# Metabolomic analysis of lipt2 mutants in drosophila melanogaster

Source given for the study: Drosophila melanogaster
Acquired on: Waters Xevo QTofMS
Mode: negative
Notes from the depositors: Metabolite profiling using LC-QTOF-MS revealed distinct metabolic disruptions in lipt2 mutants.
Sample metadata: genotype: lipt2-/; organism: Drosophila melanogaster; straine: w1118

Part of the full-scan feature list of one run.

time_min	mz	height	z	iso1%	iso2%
11.58	336.962	5.6e0	-	-	-
11.58	101.933	4.1e0	-	-	-
11.60	130.946	2.8e1	-	-	-
11.60	129.015	6.9e0	-	-	-
11.61	145.085	1.3e1	-	-	-
11.61	137.030	5.1e0	-	-	-
11.61	156.066	4.3e0	-	-	-
11.61	181.833	3.0e0	-	-	-
11.62	330.892	5.1e0	-	-	-
11.62	112.895	5.1e0	-	-	-
11.63	111.080	1.7e1	-	-	-
11.63	94.923	5.1e0	-	-	-
11.64	94.929	1.0e1	-	-	-
11.64	74.943	6.1e0	-	-	-
11.64	188.095	4.1e0	-	-	-
11.65	172.100	6.5e0	-	-	-
11.67	169.053	1.4e1	-	-	-
11.67	87.045	1.3e1	-	-	-
11.68	110.904	2.3e1	-	-	-
11.68	134.945	1.5e1	-	-	-
11.68	128.006	7.1e0	-	-	-
11.69	120.929	1.0e1	-	-	-
11.69	558.891	3.0e0	-	-	-
11.70	85.029	5.1e0	-	-	-
11.70	257.094	3.3e0	-	-	-
11.70	746.728	3.0e0	-	-	-
11.72	142.023	1.9e1	-	-	-
11.75	135.043	1.9e1	-	-	-
11.75	102.955	1.7e1	-	-	-
11.75	87.049	1.0e1	-	-	-
11.75	112.898	8.9e0	-	-	-
11.76	143.036	1.7e1	-	-	-
11.76	728.407	1.3e1	-	-	-
11.77	195.813	1.2e1	-	-	-
11.77	156.099	1.0e1	-	-	-
11.77	184.061	1.0e1	-	-	-
11.78	129.090	7.1e0	-	-	-
11.78	131.939	3.0e0	-	-	-
11.79	200.095	1.7e1	-	-	-
11.79	87.010	1.2e1	-	-	-
11.79	207.064	6.8e0	-	-	-
11.84	89.024	2.4e1	-	-	-
11.84	100.934	2.2e1	-	-	-
11.84	238.992	1.0e1	-	-	-
11.84	114.053	5.1e0	-	-	-
11.84	131.075	3.0e0	-	-	-
11.85	144.971	1.8e1	-	-	-
11.85	61.023	3.0e0	-	-	-
11.85	353.955	2.0e0	-	-	-
11.86	118.931	2.5e1	-	-	-
11.86	199.802	1.0e1	-	-	-
11.86	118.972	1.0e1	-	-	-
11.86	101.022	4.7e0	-	-	-
11.86	179.057	4.1e0	-	-	-
11.86	142.526	4.1e0	-	-	-
11.88	157.995	2.8e1	-	-	-
11.89	116.969	2.1e1	-	-	-
11.89	202.099	1.5e1	-	-	-
11.89	171.075	1.0e1	-	-	-
11.89	208.999	3.0e0	-	-	-
11.90	87.047	1.3e1	-	-	-
11.90	99.045	9.1e0	-	-	-
11.90	120.925	8.1e0	-	-	-
11.90	173.082	7.1e0	-	-	-
11.90	128.003	6.1e0	-	-	-
11.90	83.021	5.1e0	-	-	-
11.90	138.024	4.1e0	-	-	-
11.91	60.018	1.0e1	-	-	-
11.91	133.009	4.1e0	-	-	-
11.92	197.809	1.9e1	-	-	-
11.92	110.901	1.6e1	-	-	-
11.92	280.129	1.4e1	-	-	-
11.92	195.812	1.0e1	-	-	-
11.92	147.068	4.0e0	-	-	-
11.93	169.050	1.4e1	-	-	-
11.93	92.930	1.2e1	-	-	-
11.93	91.052	3.0e0	-	-	-
11.95	104.952	6.1e0	-	-	-
11.97	163.043	6.1e0	-	-	-
11.97	186.071	6.1e0	-	-	-
11.97	172.099	5.1e0	-	-	-
11.97	160.934	4.1e0	-	-	-
11.98	144.975	1.4e1	-	-	-
11.99	217.044	2.2e1	-	-	-
11.99	202.092	1.2e1	-	-	-
11.99	110.898	1.2e1	-	-	-
11.99	223.023	6.1e0	-	-	-
12.00	130.943	2.2e1	-	-	-
12.00	271.119	6.1e0	-	-	-
12.00	282.126	6.1e0	-	-	-
12.00	60.237	2.0e0	-	-	-
12.02	815.417	2.7e1	-	-	-
12.02	116.974	2.6e1	-	-	-
12.02	100.934	2.2e1	-	-	-
12.02	313.213	9.1e0	-	-	-
12.03	118.932	2.5e1	-	-	-
12.03	96.968	1.0e1	-	-	-
12.03	223.023	6.1e0	-	-	-
12.04	99.049	8.1e0	-	-	-
12.04	91.010	5.1e0	-	-	-
12.05	814.422	1.0e1	-	-	-
12.05	184.059	8.1e0	-	-	-
12.05	83.027	4.1e0	-	-	-
12.05	91.033	3.0e0	-	-	-
12.06	219.041	1.0e1	-	-	-
12.09	112.898	9.1e0	-	-	-
12.09	128.002	7.5e0	-	-	-
12.09	352.944	6.1e0	-	-	-
12.10	200.095	2.1e1	-	-	-
12.10	184.063	1.0e1	-	-	-
12.11	134.943	1.4e1	-	-	-
12.11	238.987	9.1e0	-	-	-
12.11	195.815	9.1e0	-	-	-
12.12	194.114	2.2e1	-	-	-
12.13	110.901	1.9e1	-	-	-
12.13	239.088	1.4e1	-	-	-
12.13	112.902	3.0e0	-	-	-
12.13	117.984	2.0e0	-	-	-
12.14	89.024	2.1e1	-	-	-
12.14	173.078	1.1e1	-	-	-
12.14	96.962	8.5e0	-	-	-
12.14	91.006	6.1e0	-	-	-
12.16	202.091	1.1e1	-	-	-
12.16	882.918	5.1e0	-	-	-
12.17	74.940	9.3e0	-	-	-
12.17	224.976	7.1e0	-	-	-
12.17	144.068	4.1e0	-	-	-
12.18	128.961	2.9e1	-	-	-
12.18	60.015	7.1e0	-	-	-
12.18	99.048	6.1e0	-	-	-
12.18	161.079	6.1e0	-	-	-
12.18	125.047	6.1e0	-	-	-
12.19	217.046	2.7e1	-	-	-
12.19	118.929	2.3e1	-	-	-
12.19	87.045	1.2e1	-	-	-
12.19	182.073	6.1e0	-	-	-
12.19	199.799	3.0e0	-	-	-
12.20	61.023	2.0e0	-	-	-
12.21	120.927	1.3e1	-	-	-
12.21	224.130	1.3e1	-	-	-
12.21	191.092	1.2e1	-	-	-
12.21	118.972	1.1e1	-	-	-
12.21	224.972	5.1e0	-	-	-
12.23	134.946	1.1e1	-	-	-
12.23	104.956	6.1e0	-	-	-
12.23	154.083	5.0e0	-	-	-
12.24	157.994	2.7e1	-	-	-
12.24	233.041	2.6e1	-	-	-
12.24	60.020	9.1e0	-	-	-
12.24	169.049	8.6e0	-	-	-
12.24	155.000	5.4e0	-	-	-
12.24	128.073	2.0e0	-	-	-
12.25	217.050	2.4e1	-	-	-
12.25	202.091	1.1e1	-	-	-
12.25	187.052	5.1e0	-	-	-
12.26	101.019	9.1e0	-	-	-
12.26	129.015	7.1e0	-	-	-
12.26	134.893	4.1e0	-	-	-
12.27	99.045	9.3e0	-	-	-
12.27	175.037	7.1e0	-	-	-
12.28	108.903	2.7e1	-	-	-
12.28	111.080	8.6e0	-	-	-
12.30	120.930	1.1e1	-	-	-
12.30	173.082	7.6e0	-	-	-
12.30	113.097	6.1e0	-	-	-
12.32	155.073	2.5e1	-	-	-
12.32	89.025	2.5e1	-	-	-
12.32	102.956	1.8e1	-	-	-
12.32	105.015	3.0e0	-	-	-
12.33	94.926	9.1e0	-	-	-
12.35	119.038	2.3e1	-	-	-
12.35	110.897	2.0e1	-	-	-
12.35	223.020	1.2e1	-	-	-
12.35	87.010	9.1e0	-	-	-
12.37	142.019	2.5e1	-	-	-
12.37	120.927	1.3e1	-	-	-
12.38	280.132	1.6e1	-	-	-
12.38	143.981	8.1e0	-	-	-
12.38	104.954	6.7e0	-	-	-
12.39	134.942	1.2e1	-	-	-
12.39	199.116	5.1e0	-	-	-
12.40	172.098	2.0e1	-	-	-
12.40	187.094	2.0e1	-	-	-
12.40	114.057	3.0e0	-	-	-
12.41	260.104	1.6e1	-	-	-
12.41	256.118	1.1e1	-	-	-
12.41	262.111	8.1e0	-	-	-
12.41	382.875	2.0e0	-	-	-
12.42	60.020	1.0e1	-	-	-
12.42	234.984	2.0e0	-	-	-
12.45	120.931	1.3e1	-	-	-
12.45	296.136	1.0e1	-	-	-
12.45	298.128	8.3e0	-	-	-
12.45	101.062	6.1e0	-	-	-
12.46	118.933	2.1e1	-	-	-
12.46	200.095	1.9e1	-	-	-
12.46	197.814	1.1e1	-	-	-
12.46	99.048	8.1e0	-	-	-
12.46	73.031	4.1e0	-	-	-
12.46	199.809	4.1e0	-	-	-
12.49	169.051	1.4e1	-	-	-
12.51	132.943	2.2e1	-	-	-
12.51	100.936	2.0e1	-	-	-
12.51	154.084	7.1e0	-	-	-
12.51	125.049	7.1e0	-	-	-
12.51	96.966	6.1e0	-	-	-
12.51	117.020	6.1e0	-	-	-
12.52	92.932	1.0e1	-	-	-
12.52	240.957	7.1e0	-	-	-
12.53	143.978	8.1e0	-	-	-
12.53	61.022	2.0e0	-	-	-
12.53	398.867	2.0e0	-	-	-
12.54	118.970	1.0e1	-	-	-
12.54	105.020	2.0e0	-	-	-
12.55	87.047	1.2e1	-	-	-
12.55	172.097	8.1e0	-	-	-
12.55	128.006	5.1e0	-	-	-
12.55	208.999	4.4e0	-	-	-
12.56	266.134	1.6e1	-	-	-
12.56	202.097	1.3e1	-	-	-
12.56	260.102	7.1e0	-	-	-
12.58	110.903	1.6e1	-	-	-
12.58	219.006	1.3e1	-	-	-
12.60	91.058	1.7e1	-	-	-
12.60	151.042	9.3e0	-	-	-
12.60	143.082	5.1e0	-	-	-
12.61	193.002	9.2e0	-	-	-
12.62	100.933	1.9e1	-	-	-
12.62	333.108	1.2e1	-	-	-
12.62	450.922	3.0e0	-	-	-
12.63	157.088	1.9e1	-	-	-
12.63	60.020	9.7e0	-	-	-
12.65	104.954	8.1e0	-	-	-
12.66	144.970	1.2e1	-	-	-
12.66	111.077	1.0e1	-	-	-
12.66	74.939	8.1e0	-	-	-
12.66	112.895	7.1e0	-	-	-
12.67	108.904	1.8e1	-	-	-
12.67	907.871	3.0e0	-	-	-
12.68	156.100	1.2e1	-	-	-
12.68	121.027	6.1e0	-	-	-
12.69	202.096	1.4e1	-	-	-
12.69	145.086	1.3e1	-	-	-
12.69	134.943	1.1e1	-	-	-
12.69	128.007	8.9e0	-	-	-
12.69	314.213	6.1e0	-	-	-
12.69	341.099	5.1e0	-	-	-
12.69	90.025	2.0e0	-	-	-
12.70	199.149	1.9e1	-	-	-
12.70	87.044	1.1e1	-	-	-
12.70	228.161	6.1e0	-	-	-
12.70	103.043	5.1e0	-	-	-
12.70	83.028	4.1e0	-	-	-
12.72	225.119	3.0e0	-	-	-
12.73	118.931	2.3e1	-	-	-
12.73	87.007	1.1e1	-	-	-
12.73	219.041	9.2e0	-	-	-
12.73	99.046	4.6e0	-	-	-
12.74	132.948	2.9e1	-	-	-
12.74	92.929	1.2e1	-	-	-
12.74	112.890	5.1e0	-	-	-
12.75	130.945	2.6e1	-	-	-
12.75	110.901	1.6e1	-	-	-
12.76	96.048	3.0e0	-	-	-
12.77	294.169	4.1e0	-	-	-
12.79	157.995	2.2e1	-	-	-
12.79	108.901	2.2e1	-	-	-
12.79	102.958	1.7e1	-	-	-
12.79	87.047	1.3e1	-	-	-
12.80	130.948	2.2e1	-	-	-
12.80	60.018	1.3e1	-	-	-
12.81	100.934	2.3e1	-	-	-
12.81	118.970	1.1e1	-	-	-
12.81	264.139	9.8e0	-	-	-
12.81	111.082	9.1e0	-	-	-
12.81	94.928	8.1e0	-	-	-
12.81	169.097	3.0e0	-	-	-
12.81	308.943	2.0e0	-	-	-
12.82	119.037	2.5e1	-	-	-
12.83	230.141	8.3e0	-	-	-
12.83	73.031	8.1e0	-	-	-
12.83	179.058	3.0e0	-	-	-
12.84	198.111	5.1e0	-	-	-
12.84	96.045	5.1e0	-	-	-
12.87	120.928	9.1e0	-	-	-
12.87	170.083	6.1e0	-	-	-
12.87	98.939	2.0e0	-	-	-
12.88	217.048	2.6e1	-	-	-
12.88	182.116	6.7e0	-	-	-
12.88	161.081	3.0e0	-	-	-
12.89	110.899	2.2e1	-	-	-
12.89	200.101	1.8e1	-	-	-
12.89	92.932	1.1e1	-	-	-
12.89	341.111	4.1e0	-	-	-
12.89	129.973	3.0e0	-	-	-
12.90	87.044	1.3e1	-	-	-
12.90	226.146	5.1e0	-	-	-
12.90	195.814	4.1e0	-	-	-
12.93	157.996	2.7e1	-	-	-
12.93	156.099	1.3e1	-	-	-
12.93	202.092	1.2e1	-	-	-
12.93	87.007	1.0e1	-	-	-
12.93	172.102	5.1e0	-	-	-
12.94	262.121	6.1e0	-	-	-
12.95	157.090	1.7e1	-	-	-
12.95	352.954	3.0e0	-	-	-
12.96	142.022	2.2e1	-	-	-
12.96	94.926	1.0e1	-	-	-
12.96	219.041	8.1e0	-	-	-
12.96	117.020	7.1e0	-	-	-
12.96	131.940	3.2e0	-	-	-
12.96	250.111	3.0e0	-	-	-
12.97	89.024	2.7e1	-	-	-
12.97	60.022	8.1e0	-	-	-
12.98	199.099	2.4e1	-	-	-
12.98	130.944	2.3e1	-	-	-
12.98	144.974	1.8e1	-	-	-
12.98	169.051	1.1e1	-	-	-
12.98	170.079	9.1e0	-	-	-
12.98	99.046	6.1e0	-	-	-
12.98	201.101	4.6e0	-	-	-
13.00	103.039	6.1e0	-	-	-
13.01	118.934	2.5e1	-	-	-
13.01	87.011	1.0e1	-	-	-
13.01	87.048	8.2e0	-	-	-
13.02	100.936	1.5e1	-	-	-
13.02	238.989	7.1e0	-	-	-
13.02	322.966	6.1e0	-	-	-
13.02	137.035	5.3e0	-	-	-
13.03	89.023	2.4e1	-	-	-
13.03	132.945	2.3e1	-	-	-
13.03	352.954	3.0e0	-	-	-
13.05	224.129	1.0e1	-	-	-
13.05	135.044	1.0e1	-	-	-
13.05	128.006	6.1e0	-	-	-
13.05	274.879	2.0e0	-	-	-
13.07	200.098	2.3e1	-	-	-
13.07	217.043	2.3e1	-	-	-
13.07	312.175	5.1e0	-	-	-
13.09	156.104	1.4e1	-	-	-
13.09	96.968	1.2e1	-	-	-
13.10	280.130	1.2e1	-	-	-
13.10	244.150	1.1e1	-	-	-
13.10	129.014	6.1e0	-	-	-
13.10	258.094	2.0e0	-	-	-
13.11	101.025	1.3e1	-	-	-
13.11	222.112	1.1e1	-	-	-
13.12	243.123	9.1e0	-	-	-
13.12	152.071	6.1e0	-	-	-
13.12	273.035	6.1e0	-	-	-
13.12	117.021	6.1e0	-	-	-
13.12	112.896	4.1e0	-	-	-
13.14	121.026	6.8e0	-	-	-
13.15	144.974	1.3e1	-	-	-
13.15	94.924	9.1e0	-	-	-
13.15	182.986	5.1e0	-	-	-
13.15	104.950	5.1e0	-	-	-
13.15	103.039	5.1e0	-	-	-
13.16	85.031	2.0e0	-	-	-
13.18	116.971	2.3e1	-	-	-
13.18	92.930	1.3e1	-	-	-
13.18	120.927	1.0e1	-	-	-
13.18	143.982	8.1e0	-	-	-
13.19	112.896	4.1e0	-	-	-
13.21	102.960	1.6e1	-	-	-
13.21	262.122	3.0e0	-	-	-
13.22	129.095	4.1e0	-	-	-
13.22	80.972	4.1e0	-	-	-
13.23	217.049	2.2e1	-	-	-
13.23	134.944	1.4e1	-	-	-
13.23	196.067	9.1e0	-	-	-
13.23	822.137	5.1e0	-	-	-
13.23	143.073	4.1e0	-	-	-
13.24	228.127	2.4e1	-	-	-
13.24	242.145	7.3e0	-	-	-
13.24	229.108	4.1e0	-	-	-
13.24	129.959	2.0e0	-	-	-
13.25	142.019	2.4e1	-	-	-
13.25	235.062	6.6e0	-	-	-
13.26	99.047	7.1e0	-	-	-
13.28	157.085	1.2e1	-	-	-
13.28	111.084	7.1e0	-	-	-
13.29	191.088	7.1e0	-	-	-
13.29	117.018	6.1e0	-	-	-
13.29	160.935	5.1e0	-	-	-
13.30	118.930	2.4e1	-	-	-
13.30	87.046	1.0e1	-	-	-
13.31	108.902	1.9e1	-	-	-
13.31	142.354	3.6e0	-	-	-
13.31	199.138	3.0e0	-	-	-
13.32	104.953	1.0e1	-	-	-
13.32	94.922	9.1e0	-	-	-
13.33	228.124	1.4e1	-	-	-
13.33	129.015	6.0e0	-	-	-
13.35	142.022	1.9e1	-	-	-
13.38	130.946	2.5e1	-	-	-
13.38	118.934	2.1e1	-	-	-
13.38	155.069	1.9e1	-	-	-
13.38	112.897	6.1e0	-	-	-
13.38	115.002	5.1e0	-	-	-
